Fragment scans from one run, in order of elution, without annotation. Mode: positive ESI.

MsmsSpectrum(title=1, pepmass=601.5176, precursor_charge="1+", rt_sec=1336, peak_mz=np.array([583.5050,545.4919,527.4744,509.4748,503.4273,489.4131,339.2892,337.2947,321.3012,319.2639,265.2569,263.2721,247.2629,245.2671]), RelativeIntensity=np.array([0.249,1.000,0.795,0.325,0.100,0.078,0.316,0.123,0.081,0.356,0.273,0.302,0.084,0.163]))

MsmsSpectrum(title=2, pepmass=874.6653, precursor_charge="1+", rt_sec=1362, peak_mz=np.array([815.5953,814.6596,813.8331,690.6196,588.4738,526.3654,184.0369]), RelativeIntensity=np.array([0.416,1.000,0.093,0.029,0.036,0.141,0.534]))

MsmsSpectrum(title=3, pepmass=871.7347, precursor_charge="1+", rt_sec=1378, peak_mz=np.array([871.7323,854.6617,853.6398,835.8579,813.8040,812.7150,812.0112,794.6269,688.5780,687.5838,686.5507,633.5343,632.4697,184.1300]), RelativeIntensity=np.array([0.258,0.027,0.096,0.041,0.036,0.438,0.050,0.030,1.000,0.061,0.027,0.100,0.025,0.025]))

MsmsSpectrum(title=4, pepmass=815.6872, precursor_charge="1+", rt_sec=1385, peak_mz=np.array([806.7662,797.7118,796.7477,186.0764,185.0493,184.0311]), RelativeIntensity=np.array([0.039,0.271,0.040,0.084,0.252,1.000]))

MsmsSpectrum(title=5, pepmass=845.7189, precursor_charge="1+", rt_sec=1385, peak_mz=np.array([837.2969,836.5988,827.6945,816.5781,786.7139,683.7166,662.5444,635.4890,630.6624,607.2714,529.9249,461.3787,460.4353,184.1014]), RelativeIntensity=np.array([0.120,0.293,1.000,0.382,0.158,0.187,0.149,0.171,0.201,0.283,0.216,0.251,0.332,0.605]))

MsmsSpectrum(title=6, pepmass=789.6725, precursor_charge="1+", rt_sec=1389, peak_mz=np.array([771.7201,186.0699,185.0855,184.0652]), RelativeIntensity=np.array([0.266,0.088,0.271,1.000]))

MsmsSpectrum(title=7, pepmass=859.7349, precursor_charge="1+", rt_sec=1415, peak_mz=np.array([475.3724,474.3710,386.2767,385.2736,377.3982,376.3943,184.0733,131.0847,124.9995,119.0853,105.0696,95.0851,93.0697,91.0539]), RelativeIntensity=np.array([0.125,0.131,0.436,0.440,0.081,0.064,1.000,0.038,0.041,0.039,0.044,0.037,0.049,0.060]))

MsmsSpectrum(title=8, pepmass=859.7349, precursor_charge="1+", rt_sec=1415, peak_mz=np.array([841.6537,830.2885,829.4978,824.6716,823.7042,800.5829,718.5825,676.6103,621.3130,475.3378,474.3547,386.2477,385.2366,184.0008]), RelativeIntensity=np.array([0.360,0.024,0.045,0.038,0.057,0.031,0.069,0.038,0.036,1.000,0.935,0.173,0.172,0.049]))

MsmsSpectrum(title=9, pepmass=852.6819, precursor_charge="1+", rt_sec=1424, peak_mz=np.array([852.6896,184.0733,94.8559]), RelativeIntensity=np.array([1.000,0.112,0.044]))

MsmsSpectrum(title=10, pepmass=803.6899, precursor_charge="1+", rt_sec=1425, peak_mz=np.array([785.6871,784.8531,744.6776,186.1093,185.0122,184.0545]), RelativeIntensity=np.array([0.178,0.024,0.102,0.046,0.151,1.000]))

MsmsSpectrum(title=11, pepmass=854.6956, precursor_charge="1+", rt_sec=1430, peak_mz=np.array([795.5920,794.6079,671.7026,592.4403,184.9986,184.0086]), RelativeIntensity=np.array([0.153,0.114,0.022,0.026,0.044,1.000]))

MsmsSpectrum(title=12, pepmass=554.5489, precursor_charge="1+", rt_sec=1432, peak_mz=np.array([312.0442,311.2925,298.3211,288.2597,283.2501,270.2806]), RelativeIntensity=np.array([0.024,0.910,0.303,0.022,0.218,1.000]))

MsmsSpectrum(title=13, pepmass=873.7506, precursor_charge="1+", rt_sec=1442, peak_mz=np.array([856.6938,855.6071,854.6364,838.5925,837.6479,815.8691,814.6249,690.6340,689.9508,688.8151,635.3170,634.3518,557.3700,184.1051]), RelativeIntensity=np.array([0.404,0.834,0.229,0.543,0.588,0.177,0.620,1.000,0.162,0.201,0.822,0.186,0.166,0.153]))

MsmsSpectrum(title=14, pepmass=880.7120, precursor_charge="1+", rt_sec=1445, peak_mz=np.array([862.6666,861.5952,821.6074,820.5673,697.5867,696.5257,592.5193,184.9351,183.9776]), RelativeIntensity=np.array([0.039,0.028,0.034,0.061,0.068,0.092,0.054,0.029,1.000]))

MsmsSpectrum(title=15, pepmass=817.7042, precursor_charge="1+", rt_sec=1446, peak_mz=np.array([799.6678,798.6871,186.0570,185.0310,184.0684]), RelativeIntensity=np.array([0.221,0.085,0.061,0.209,1.000]))

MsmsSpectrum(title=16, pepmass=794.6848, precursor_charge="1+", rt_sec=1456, peak_mz=np.array([632.6342,617.6428,616.6400,368.3892,283.2826,282.2794,265.2719,264.2686,253.2725,252.2690,184.0735]), RelativeIntensity=np.array([0.022,0.030,0.035,0.026,0.027,0.107,0.251,1.000,0.028,0.114,0.301]))

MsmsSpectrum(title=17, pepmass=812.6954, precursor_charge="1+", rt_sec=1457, peak_mz=np.array([264.2681,185.0769,184.0734,125.0003]), RelativeIntensity=np.array([0.111,0.113,1.000,0.032]))

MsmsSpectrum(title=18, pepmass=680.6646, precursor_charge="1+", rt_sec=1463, peak_mz=np.array([671.4622,663.5404,662.6361,645.6815,644.6771,627.7220,624.3941,622.6444,604.6591,568.3937,422.3871,383.3862,368.4221]), RelativeIntensity=np.array([0.020,0.169,1.000,0.028,0.119,0.022,0.092,0.222,0.232,0.049,0.064,0.043,0.027]))

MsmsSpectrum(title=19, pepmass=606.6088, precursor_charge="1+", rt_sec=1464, peak_mz=np.array([588.6063,340.3576,283.2825,282.2794,266.2852,265.2719,264.2687,255.2516,254.2481,252.2695,238.2435,237.2408,236.2376,224.2374]), RelativeIntensity=np.array([0.179,0.117,0.199,0.202,0.240,0.926,0.917,0.169,0.209,0.107,0.108,0.850,1.000,0.123]))

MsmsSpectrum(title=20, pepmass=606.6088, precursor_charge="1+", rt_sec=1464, peak_mz=np.array([588.5179,587.5770,576.5651,575.5851,283.2835,282.2508,266.2657,265.2551,264.2806,255.2352,254.2485,250.2232,237.2162,236.2481]), RelativeIntensity=np.array([0.422,1.000,0.045,0.131,0.027,0.027,0.064,0.204,0.212,0.022,0.030,0.024,0.169,0.211]))

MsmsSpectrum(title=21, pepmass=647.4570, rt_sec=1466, peak_mz=np.array([647.4594,592.4006,591.3973,442.2957,441.2928,403.2408,385.2301,348.1811,347.1778,189.1643]), RelativeIntensity=np.array([1.000,0.011,0.026,0.039,0.122,0.011,0.014,0.007,0.031,0.006]))

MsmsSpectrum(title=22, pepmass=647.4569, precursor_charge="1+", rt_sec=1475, peak_mz=np.array([647.4496,591.3655,535.3345,441.8544,441.2502,385.2145,347.1465]), RelativeIntensity=np.array([1.000,0.193,0.014,0.018,0.569,0.062,0.041]))

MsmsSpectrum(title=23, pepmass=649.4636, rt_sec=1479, peak_mz=np.array([630.6231,593.3588,592.3962,591.4471,536.3462,443.2469,442.2975,441.3197,386.2276,385.1963,348.1816,347.1609]), RelativeIntensity=np.array([0.048,0.115,0.392,0.042,0.026,0.194,1.000,0.450,0.096,0.066,0.049,0.049]))

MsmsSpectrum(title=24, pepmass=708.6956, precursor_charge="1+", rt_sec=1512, peak_mz=np.array([700.0184,691.5519,690.5645,673.6037,663.4459,652.3793,650.5660,648.5844,632.5807,627.5469,582.3372,581.4633,411.4318,369.3068]), RelativeIntensity=np.array([0.026,0.190,0.199,0.065,0.053,0.034,1.000,0.056,0.581,0.025,0.046,0.035,0.039,0.027]))

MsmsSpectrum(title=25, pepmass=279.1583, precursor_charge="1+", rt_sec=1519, peak_mz=np.array([149.0233]), RelativeIntensity=np.array([1.000]))

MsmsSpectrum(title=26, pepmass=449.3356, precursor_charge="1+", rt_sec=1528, peak_mz=np.array([431.2838,393.1625,391.1021,321.2095,309.2688,308.1569,307.2267,291.1877,290.1314,289.0970,150.0387,143.1026,142.1189,141.1164]), RelativeIntensity=np.array([0.366,0.156,0.162,0.120,0.514,0.301,0.089,0.844,1.000,0.365,0.099,0.246,0.900,0.860]))

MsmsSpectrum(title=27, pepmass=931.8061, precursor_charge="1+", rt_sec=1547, peak_mz=np.array([914.7892,913.7722,912.7358,895.8923,873.7226,872.7052,871.7361,870.7823,846.6995,769.7159,636.5069,633.5312,598.5504,597.5105]), RelativeIntensity=np.array([0.319,0.468,0.584,0.049,0.522,0.316,1.000,0.077,0.457,0.046,0.043,0.059,0.044,0.088]))

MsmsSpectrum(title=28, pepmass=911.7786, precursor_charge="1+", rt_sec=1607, peak_mz=np.array([867.9821,866.6467,835.5645,650.6216,507.2163,205.0782,134.0364,133.1011,121.8780,108.9129,91.9659]), RelativeIntensity=np.array([0.874,0.893,0.723,0.814,0.767,1.000,0.668,0.839,0.825,0.792,0.723]))

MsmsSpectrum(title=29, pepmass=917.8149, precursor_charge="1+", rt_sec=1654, peak_mz=np.array([899.4670,675.5059,661.5627,647.6190,637.3914,635.5498,613.7261,605.7490,600.3080,594.6183,589.6793,577.6580,536.3492,310.2415]), RelativeIntensity=np.array([0.311,0.167,0.647,1.000,0.271,0.539,0.575,0.280,0.276,0.314,0.284,0.439,0.182,0.168]))

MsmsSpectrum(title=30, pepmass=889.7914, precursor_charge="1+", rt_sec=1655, peak_mz=np.array([872.7819,871.5324,609.3599,607.6797,604.6345,602.5262,601.5764,592.6588,591.5088,590.4678,589.8171,549.5665,531.4965,341.2814]), RelativeIntensity=np.array([0.987,0.920,0.606,0.441,0.457,1.000,0.727,0.642,0.352,0.699,0.352,0.655,0.483,0.496]))

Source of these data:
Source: Homo sapiens
Extract: modified Folch chloroform/methanol
Method: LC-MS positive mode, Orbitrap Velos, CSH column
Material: plasma
Study: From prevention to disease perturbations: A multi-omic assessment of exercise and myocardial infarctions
